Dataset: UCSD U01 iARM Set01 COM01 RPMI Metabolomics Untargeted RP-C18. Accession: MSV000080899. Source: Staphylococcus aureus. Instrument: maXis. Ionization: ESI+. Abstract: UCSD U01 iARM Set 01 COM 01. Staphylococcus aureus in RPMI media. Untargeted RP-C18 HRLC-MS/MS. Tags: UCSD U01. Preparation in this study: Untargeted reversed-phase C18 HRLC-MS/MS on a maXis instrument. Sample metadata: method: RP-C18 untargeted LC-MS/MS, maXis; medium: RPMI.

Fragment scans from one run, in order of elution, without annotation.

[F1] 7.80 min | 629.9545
short: m/z 157.127, 281.052, 287.008, 357.070, 429.094
medium: m/z 225.049, 285.014, 299.066, 300.066, 356.073, 359.031, 371.106
tall: m/z 223.069, 355.073

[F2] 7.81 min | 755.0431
short: m/z 215.150, 371.242, 487.318, 561.353, 679.470
medium: m/z 99.089, 186.131, 291.222, 313.200, 331.216, 563.380
tall: m/z 117.097, 175.138, 233.178

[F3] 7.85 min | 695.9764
medium: m/z 175.138, 203.132
tall: m/z 87.051

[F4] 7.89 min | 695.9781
medium: m/z 399.235
tall: m/z 87.051, 693.458

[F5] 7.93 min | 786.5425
short: m/z 81.038, 117.097, 157.109, 175.140, 186.128, 215.151, 233.177, 234.181, 255.161, 291.222, 313.199, 389.256, 447.298
tall: m/z 786.543

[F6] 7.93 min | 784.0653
short: m/z 186.130, 215.146, 234.182, 291.220, 389.253
medium: m/z 233.181
tall: m/z 117.096, 175.138

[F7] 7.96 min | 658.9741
medium: m/z 87.049, 158.127, 175.138
tall: m/z 157.128, 245.117

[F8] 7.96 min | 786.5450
short: m/z 81.037, 117.097, 118.098, 175.139, 186.126, 215.150, 233.179, 291.220, 313.203, 371.242, 389.255, 545.375, 621.427
tall: m/z 786.543

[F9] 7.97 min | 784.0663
short: m/z 81.038, 215.149, 313.205, 389.259, 784.058
medium: m/z 176.142, 186.128, 233.181, 291.223
tall: m/z 117.095, 175.137

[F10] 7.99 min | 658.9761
medium: m/z 99.086, 245.119
tall: m/z 157.128

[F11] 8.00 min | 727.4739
short: m/z 87.051, 591.378, 704.481, 704.990
tall: m/z 727.473

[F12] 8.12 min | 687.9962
medium: m/z 117.096, 389.254, 497.337, 686.446
tall: m/z 99.086, 157.128

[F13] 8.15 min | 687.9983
medium: m/z 158.132, 175.139, 215.171, 230.120, 273.212
tall: m/z 117.098, 157.128

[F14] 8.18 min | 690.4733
short: m/z 157.126, 429.290, 686.800, 687.472, 687.817
medium: m/z 687.137
tall: m/z 690.475

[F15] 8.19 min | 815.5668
short: m/z 115.082, 117.097, 157.108, 175.137, 186.130, 233.178, 291.221, 371.238, 389.252, 447.294, 505.336, 737.503
tall: m/z 815.563

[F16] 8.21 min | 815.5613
short: m/z 117.098, 157.109, 175.138, 186.128, 233.179, 234.181, 291.218, 313.203, 447.294, 545.369, 622.427
tall: m/z 815.562

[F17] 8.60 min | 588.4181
tall: m/z 117.097, 558.034

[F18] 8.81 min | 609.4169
short: m/z 313.207
tall: m/z 609.416

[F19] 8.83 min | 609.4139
short: m/z 175.137, 313.200
tall: m/z 609.417

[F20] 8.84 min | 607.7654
medium: m/z 117.097, 175.138, 186.128, 233.180, 604.409
tall: m/z 605.414

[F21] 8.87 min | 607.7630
medium: m/z 87.050, 157.108, 186.129
tall: m/z 117.096, 175.137, 605.432

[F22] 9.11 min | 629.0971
short: m/z 73.053, 117.096, 175.136, 223.067, 233.180, 285.016, 291.216, 313.200, 355.070, 371.245, 389.254, 409.273, 438.285
tall: m/z 629.098

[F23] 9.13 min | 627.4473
medium: m/z 175.137, 225.049, 233.181, 285.014, 357.071, 380.247, 438.285
tall: m/z 117.097, 299.063, 355.074, 624.036

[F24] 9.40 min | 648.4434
short: m/z 117.096, 175.140, 186.131, 233.176, 244.167, 389.253, 438.289, 608.416, 646.431, 646.932
tall: m/z 648.446

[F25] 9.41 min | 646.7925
medium: m/z 186.125, 255.162, 389.251
tall: m/z 117.097, 175.139

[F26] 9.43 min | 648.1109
short: m/z 117.096, 175.138, 186.123, 216.924, 226.959, 233.178, 244.171, 255.162, 313.199, 389.257, 487.326, 505.332, 646.427
tall: m/z 648.109

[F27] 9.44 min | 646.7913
medium: m/z 255.162, 342.724, 389.254, 429.279
tall: m/z 117.097, 175.139, 186.127

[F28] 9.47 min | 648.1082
short: m/z 81.038, 117.097, 175.138, 186.130, 233.178, 291.218, 371.247, 380.247, 389.254, 447.293, 505.328, 603.409, 646.432
tall: m/z 648.113

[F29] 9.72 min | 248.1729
short: m/z 83.066, 107.066, 125.095, 149.092, 165.117
medium: m/z 148.091
tall: m/z 124.092

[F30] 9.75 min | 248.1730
short: m/z 83.067, 107.066, 125.096, 149.096, 165.119, 189.116
medium: m/z 148.092
tall: m/z 124.092

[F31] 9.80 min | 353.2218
short: m/z 189.120, 213.121, 230.114, 254.140, 271.175
medium: m/z 124.091, 231.148
tall: m/z 148.091, 230.145
